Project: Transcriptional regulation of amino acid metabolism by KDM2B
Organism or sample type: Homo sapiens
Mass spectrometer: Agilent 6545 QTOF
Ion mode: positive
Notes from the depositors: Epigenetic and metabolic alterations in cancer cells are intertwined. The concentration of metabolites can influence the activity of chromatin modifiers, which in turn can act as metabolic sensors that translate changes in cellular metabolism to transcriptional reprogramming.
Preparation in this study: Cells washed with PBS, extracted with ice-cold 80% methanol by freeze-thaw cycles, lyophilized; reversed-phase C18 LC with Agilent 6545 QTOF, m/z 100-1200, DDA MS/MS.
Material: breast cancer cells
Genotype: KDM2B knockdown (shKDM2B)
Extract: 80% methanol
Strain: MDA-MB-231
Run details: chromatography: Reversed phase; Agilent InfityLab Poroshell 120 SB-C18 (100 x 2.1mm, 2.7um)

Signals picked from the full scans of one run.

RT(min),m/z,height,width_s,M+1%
7.81,648.6261,6.3e5,6,-
7.81,679.7808,6.0e5,6,-
7.81,954.0901,5.5e5,6,-
7.81,679.9228,5.5e5,5,-
7.81,594.9329,5.5e5,7,-
7.81,907.6724,5.2e5,8,-
7.81,908.6736,5.2e5,8,-
7.81,680.0664,5.0e5,5,-
7.81,595.0575,4.7e5,5,-
7.81,910.6762,4.4e5,4,-
7.81,1135.3423,4.0e5,5,28
7.81,595.1835,3.8e5,6,-
7.81,650.9122,3.4e5,6,-
7.81,569.5500,3.4e5,5,-
7.81,651.0561,3.0e5,7,-
7.81,569.7999,2.9e5,8,-
7.81,793.4100,2.9e5,7,-
7.81,650.7707,2.9e5,7,-
7.81,911.0746,2.9e5,8,-
7.81,759.0629,2.7e5,5,72
7.81,680.3516,2.6e5,3,-
7.81,1134.3372,2.3e5,8,-
7.81,911.2753,2.3e5,7,-
7.81,1188.6055,2.1e5,6,44
7.81,680.2088,2.0e5,8,-
7.81,569.9259,1.9e5,8,-
7.81,568.4245,1.8e5,7,-
7.81,1189.3571,1.6e5,7,-
7.82,951.0882,6.7e5,8,32
7.82,756.7280,6.4e5,8,92
7.82,954.2921,3.6e5,6,-
7.82,649.3402,3.0e5,7,-
7.82,584.9331,2.5e5,3,109
7.82,759.2314,2.2e5,8,89
7.82,651.2008,2.0e5,3,-
7.83,950.8898,5.9e5,7,77
7.83,357.0872,5.9e5,5,20
7.83,679.6372,5.1e5,6,-
7.83,466.0496,3.3e5,4,-
7.83,435.0300,2.4e5,3,-
7.83,419.0571,2.1e5,4,-
7.83,480.0287,1.8e5,3,-
7.84,951.4880,1.0e6,5,-
7.84,792.7417,6.0e5,6,63
7.84,594.8079,4.5e5,6,37
7.84,792.5748,4.3e5,5,219
7.84,679.4951,3.9e5,7,-
7.84,795.2424,3.5e5,5,-
7.84,569.6745,3.1e5,8,-
7.84,954.4930,2.5e5,6,-
7.84,594.6830,2.2e5,6,-
7.84,795.5775,2.2e5,3,-
7.84,596.6843,2.2e5,9,-
7.84,792.4114,2.2e5,6,-
7.84,600.3712,2.1e5,3,-
7.84,954.6916,1.8e5,7,-
7.84,681.9250,1.8e5,11,-
7.84,235.1685,1.7e5,132,-
7.84,333.6847,1.7e5,6,-
7.85,596.5593,3.5e5,4,-
7.85,795.4096,2.4e5,8,-
7.85,596.8107,2.2e5,6,-
7.85,681.7821,1.9e5,5,-
7.85,596.9351,1.8e5,8,-
7.85,1189.1115,1.8e5,6,-
7.85,679.2102,1.6e5,4,-
7.86,375.2233,3.0e5,5,-
7.88,524.2540,5.8e5,5,30
7.88,540.2479,4.2e5,4,26
7.88,277.1182,4.0e5,5,-
7.88,277.6353,2.7e5,4,-
7.88,950.6897,2.5e5,6,-
7.88,260.1489,2.1e5,45,-
7.88,371.2069,2.0e5,4,42
7.88,366.2013,1.9e5,4,-
7.89,114.0662,3.1e5,34,-
7.89,446.2583,2.9e5,5,20
7.89,412.2083,2.1e5,6,-
7.90,415.2531,5.5e5,5,18
7.90,460.3107,3.5e5,4,21
7.90,476.2871,2.6e5,4,21
7.91,514.2558,1.5e5,4,49
7.92,302.1957,9.5e5,18,-
7.92,294.1906,6.7e5,74,-
7.92,206.0807,6.4e5,4,13
7.92,294.9194,3.2e5,343,-
7.92,314.1958,2.4e5,15,-
7.92,155.1064,2.3e5,146,-
7.92,252.5746,2.3e5,15,-
7.92,275.1679,1.8e5,18,-
7.92,344.2057,1.6e5,59,-
7.93,659.1173,2.9e5,6,-
7.93,286.1643,2.8e5,17,-
7.93,726.8939,1.7e5,4,83
7.93,877.8196,1.6e5,4,111
7.95,527.2950,4.2e5,5,-
7.95,527.0941,2.7e5,6,-
7.95,167.1063,2.1e5,141,-
7.95,658.6162,2.0e5,6,42
7.95,373.2436,1.7e5,5,-
7.96,217.1064,4.9e5,6,-
7.96,276.1797,3.5e5,68,-
7.96,527.4960,3.0e5,6,-
7.96,320.1695,2.5e5,60,-
7.96,208.0967,2.2e5,4,-
7.96,439.5810,1.9e5,6,46
7.96,439.4129,1.5e5,5,56
7.97,274.1644,1.2e6,19,-
7.97,465.2774,1.1e6,4,59
7.97,465.5278,8.5e5,5,-
7.97,658.8685,4.2e5,6,-
7.97,466.0301,2.3e5,5,-
7.97,929.5501,2.1e5,5,123
7.97,316.1753,1.9e5,24,-
7.97,292.1388,1.7e5,11,-
7.97,303.1992,1.5e5,16,-
7.99,186.1120,7.6e5,5,-
7.99,231.1699,7.0e5,4,-
7.99,113.0599,6.7e5,6,-
7.99,667.0930,5.3e5,4,-
7.99,667.5921,1.9e5,4,-
8.01,285.6094,6.0e5,18,55
8.01,666.8400,3.9e5,4,84
8.01,233.1856,3.8e5,6,-
8.01,188.1279,3.6e5,13,23
8.01,888.7876,2.2e5,4,161
8.01,216.1485,1.5e5,15,-
8.02,120.0808,5.0e5,4,-
8.03,457.2531,2.7e5,6,53
8.04,297.0893,2.2e5,5,-
8.04,342.1476,1.6e5,4,21
8.06,688.2957,2.9e5,4,37
8.06,288.1949,2.8e5,73,-
8.08,177.1116,1.5e5,4,-
8.11,848.3822,3.7e5,4,86
8.11,332.1699,1.7e5,5,21
8.11,145.9896,1.6e5,76,-
8.12,410.1734,1.4e6,4,18
8.12,212.5984,7.2e5,4,-
8.12,194.1172,4.7e5,349,-
8.12,424.1887,2.7e5,4,25
8.12,698.3708,2.4e5,4,60
8.12,364.2316,2.4e5,19,-
8.12,346.1855,1.8e5,62,-
8.12,231.1223,1.5e5,12,-
8.14,587.3108,1.9e5,4,95
8.16,266.1591,2.1e5,37,-
8.17,416.2479,1.6e5,4,-
8.17,756.3930,1.5e5,4,106
8.18,481.2102,5.1e5,4,26
8.18,264.1433,3.8e5,6,14
8.20,236.1121,9.4e5,4,10
8.20,602.3211,1.5e5,4,108
8.21,475.2388,3.0e5,4,20
8.21,147.1376,1.8e5,6,-
8.21,269.1378,1.5e5,27,-
8.22,133.0791,1.3e6,9,-
8.22,349.1212,1.6e5,4,-
8.23,679.0374,2.8e5,6,112
8.23,599.3458,2.6e5,5,72
8.23,784.5979,2.3e5,9,28
8.23,840.6373,2.3e5,5,-
8.23,905.3059,1.7e5,5,-
8.25,257.1855,4.7e5,7,-
8.25,218.1384,3.5e5,33,-
8.27,306.2264,2.4e5,6,17
8.28,342.2379,3.3e5,4,21
8.29,392.1612,7.6e5,4,17
8.29,360.2008,2.4e5,23,-
8.29,490.2848,1.9e5,5,22
8.29,904.6267,1.5e5,6,-
8.30,459.2792,3.6e5,4,26
8.30,529.2291,2.8e5,4,28
8.30,504.3376,2.3e5,4,30
8.30,1037.9976,2.3e5,9,-
8.30,86.0968,2.1e5,5,-
8.30,520.3133,1.9e5,4,23
8.31,1037.4995,4.0e5,4,-
8.31,1037.2457,3.5e5,4,84
8.31,830.1990,3.1e5,4,-
8.31,830.0003,2.7e5,4,-
8.31,830.5996,1.8e5,8,-
8.33,571.2956,3.4e5,4,58
8.33,451.2548,3.0e5,4,23
8.33,830.3996,2.9e5,7,-
8.33,292.1748,1.8e5,51,-
8.35,226.1581,4.7e5,6,-
8.36,348.1939,2.5e5,3,-
8.36,183.1013,2.2e5,215,-
8.36,860.1688,2.1e5,4,-
8.36,859.9187,1.8e5,4,61
8.37,745.4008,1.0e6,5,103
8.37,948.9652,4.7e5,4,-
8.37,947.9621,4.0e5,5,-
8.37,559.3039,2.3e5,4,75
8.37,325.0844,1.6e5,29,-
8.39,948.4607,8.6e5,5,14
8.39,948.2112,8.6e5,4,80
8.39,332.3225,7.5e5,71,35
8.39,313.1536,5.9e5,4,23
8.39,759.1716,3.6e5,6,-
8.39,758.7709,3.4e5,5,13
8.39,758.9709,3.2e5,6,-
8.39,559.5543,2.5e5,4,-
8.39,176.1430,2.4e5,70,-
8.39,758.5722,2.0e5,4,55
8.39,759.3715,1.8e5,4,-
8.40,304.1746,6.9e5,15,17
8.40,546.3084,6.4e5,4,55
8.40,290.1957,6.0e5,21,15
8.40,182.1900,3.1e5,5,-
8.40,700.3932,2.7e5,5,84
8.40,497.4793,1.8e5,46,-
8.41,205.0026,5.9e5,344,-
8.41,460.1197,2.7e5,5,19
8.42,555.6448,4.6e5,5,95
8.43,276.1438,6.3e5,13,-
8.43,249.2428,6.1e5,60,-
8.43,684.7848,6.0e5,4,75
8.43,111.0806,2.2e5,43,-
8.44,692.7829,6.0e5,3,60
8.44,438.2300,4.2e5,5,24
8.44,699.7893,3.4e5,3,-
8.44,177.9804,3.0e5,393,-
8.44,563.3148,2.0e5,5,36
8.44,466.2626,2.0e5,5,-
8.46,192.1225,3.7e5,6,-
8.47,204.1226,1.4e6,6,11
8.47,249.4939,3.9e5,56,-
8.47,203.1273,2.4e5,11,-
8.47,549.5301,1.8e5,4,84
8.48,158.1172,2.5e5,3,-
8.48,549.7806,2.2e5,4,-
8.48,774.1417,2.0e5,4,57
8.48,673.6928,1.5e5,4,147
8.50,201.1118,2.1e5,18,-
8.51,139.1115,1.7e5,10,-
8.51,121.1012,1.5e5,53,-
8.53,331.9880,1.1e6,72,-
8.53,128.1069,6.1e5,11,-
8.53,544.9581,1.6e5,4,119
8.56,109.1012,6.4e5,6,-
8.56,316.1751,1.6e5,11,-
8.59,657.7301,1.2e6,5,107
8.59,181.9867,4.6e5,12,-
8.59,493.7985,4.1e5,4,-
8.59,493.5488,3.1e5,4,58
8.60,332.2061,4.4e5,21,17
8.61,575.1291,4.7e5,5,23
8.61,360.2377,3.3e5,9,17
8.61,549.3127,2.3e5,4,-
8.61,299.6248,1.9e5,25,67
8.61,406.2427,1.7e5,14,23
8.62,434.2743,1.8e5,16,24
8.62,374.2164,1.8e5,55,23
8.63,166.9845,2.9e5,31,-
8.63,113.0962,2.0e5,4,-
8.65,530.2626,2.4e5,4,86
8.65,794.8912,1.7e5,4,106
8.65,534.3119,1.5e5,5,26
8.66,359.2285,1.4e6,4,-
8.66,687.1394,4.6e5,6,46
8.66,549.9116,4.3e5,5,-
8.66,550.1133,3.8e5,5,-
8.66,549.7117,3.4e5,4,-
8.66,686.8875,2.9e5,6,113
8.66,503.3055,2.9e5,5,25
8.66,458.4280,2.6e5,5,44
8.66,550.3125,2.3e5,6,-
8.66,458.5945,2.1e5,6,-
8.66,366.1752,2.0e5,5,17
8.66,346.2222,1.7e5,3,19
8.68,471.2814,4.6e5,5,24
8.69,232.1537,3.2e5,29,-
8.70,320.2058,2.5e5,21,-
8.70,155.0701,2.3e5,3,-
8.70,190.1069,2.2e5,6,-
8.70,336.2012,2.0e5,17,17
8.73,382.0974,7.0e5,5,30
8.73,761.1945,6.0e5,5,42
8.74,238.1067,8.6e5,5,-
8.75,246.1692,7.2e5,12,11
8.75,595.5511,2.0e5,3,67
8.76,274.2008,7.5e5,11,-
8.76,157.1332,3.3e5,213,-
8.76,595.8027,2.1e5,3,-
8.76,229.1429,1.9e5,14,-
8.76,599.8021,1.8e5,4,-
8.76,346.1855,1.6e5,6,20
8.78,350.2065,5.8e5,4,19
8.78,366.1756,3.5e5,5,15
8.78,160.0052,3.4e5,86,-
8.78,481.1745,2.8e5,4,26
8.78,127.0388,2.3e5,29,-
8.78,155.1063,1.6e5,7,-
8.80,143.1063,3.0e5,6,-
8.81,276.1437,4.1e5,13,-
8.82,373.2433,1.4e6,4,-
8.82,346.2223,1.9e5,7,-
8.84,272.1305,6.6e5,4,17
8.84,86.0968,2.5e5,15,-
8.84,460.1205,2.2e5,6,20
8.84,664.9858,2.1e5,4,139
8.84,659.6551,1.8e5,5,96
8.85,114.0661,3.1e5,6,-
8.87,390.2113,1.8e5,55,-
8.87,418.2424,1.6e5,24,-
8.88,826.3955,3.1e5,4,66
8.88,826.6486,2.7e5,4,-
8.88,97.0650,2.5e5,242,-
8.88,826.1474,1.6e5,4,63
8.89,155.1176,1.5e5,6,-
8.91,272.0336,3.3e5,4,-
8.91,240.0076,2.7e5,4,-
8.91,167.1063,2.6e5,31,-
8.92,284.6651,7.1e5,4,31
8.92,409.1431,2.6e5,4,19
8.92,381.1001,2.0e5,4,-
8.92,568.3236,1.6e5,4,35
8.93,583.3061,2.7e5,6,111
8.93,587.3050,2.7e5,4,99
8.93,330.1908,2.0e5,33,20
8.93,777.4088,1.9e5,5,128
8.94,583.5570,3.5e5,6,44
8.94,587.5576,3.3e5,5,49
8.94,782.7404,1.9e5,4,120
8.95,114.0914,2.9e5,7,-
8.95,290.1592,2.0e5,26,-
8.97,366.2010,4.6e5,4,18
8.97,316.1751,1.7e5,7,-
8.97,726.9120,1.6e5,5,74
8.98,258.1696,5.9e5,6,-
8.98,276.1262,5.4e5,4,17
8.98,303.2269,3.5e5,5,-
8.98,547.3310,1.7e5,4,30
8.98,374.2164,1.6e5,9,-
8.99,274.1642,2.0e5,37,-
9.00,830.4433,8.3e5,5,127
9.00,660.0327,3.5e5,4,115
9.00,644.7974,2.3e5,4,69
9.01,364.2317,3.3e5,8,19
9.01,336.2014,2.7e5,12,18
9.03,481.2106,4.8e5,4,24
9.03,107.0524,3.6e5,4,-
9.03,259.2381,2.4e5,4,25
9.03,121.0677,2.3e5,4,-
9.03,907.4923,1.7e5,6,98
9.04,86.0605,2.2e5,11,-
9.05,376.2258,1.8e5,3,24
9.06,172.9765,7.5e5,193,-
9.06,334.1849,3.8e5,15,16
9.06,167.0223,2.6e5,8,-
9.07,362.2161,3.5e5,16,19
9.09,204.1014,3.7e5,4,-
9.09,369.2340,1.9e5,4,-
9.09,94.0655,1.6e5,183,-
9.10,474.7449,5.2e5,4,54
9.10,352.2323,3.4e5,12,15
9.10,130.1588,2.5e5,113,-
9.10,466.5726,1.8e5,4,76
9.10,699.3565,1.7e5,4,92
9.11,166.9846,2.5e5,11,-
9.11,112.1121,1.6e5,120,-
9.12,575.1297,7.3e5,5,25
9.12,169.1220,2.6e5,5,-
9.14,257.0912,2.5e5,6,-
9.14,213.1590,1.5e5,18,-
9.14,129.0908,1.5e5,117,-
9.15,117.1022,3.9e5,91,-
9.15,618.2563,2.4e5,6,72
9.15,722.8374,1.7e5,4,80
9.17,190.1798,1.1e6,6,-
9.17,278.1933,1.0e6,6,-
9.17,233.1899,6.8e5,6,-
9.17,107.0858,6.6e5,6,-
9.17,277.1970,5.5e5,5,-
9.17,261.1001,3.9e5,5,-
9.17,229.0742,3.3e5,5,-
9.17,139.0750,1.6e5,48,-
9.18,276.0647,1.1e6,5,7
9.18,189.1289,8.4e5,6,-
9.18,245.0463,7.4e5,5,-
9.18,81.0704,6.0e5,6,8
9.18,94.0416,3.2e5,5,-
9.18,248.2025,2.8e5,3,-
9.18,188.1326,2.5e5,4,-
9.19,292.2090,1.7e5,4,-
9.21,515.1688,8.8e5,6,27
9.21,215.0698,6.8e5,9,18
9.21,114.0913,3.0e5,25,-
9.21,209.2007,2.0e5,6,-
9.24,303.2271,2.9e5,6,-
9.25,936.1562,5.2e5,6,53
9.25,344.2539,3.1e5,4,-
9.25,453.3418,2.9e5,5,27
9.25,182.9846,2.1e5,93,-
9.25,440.1472,1.6e5,5,-
9.26,702.3703,1.1e6,6,120
9.26,562.4979,1.1e6,6,-
9.26,562.0968,9.3e5,6,12
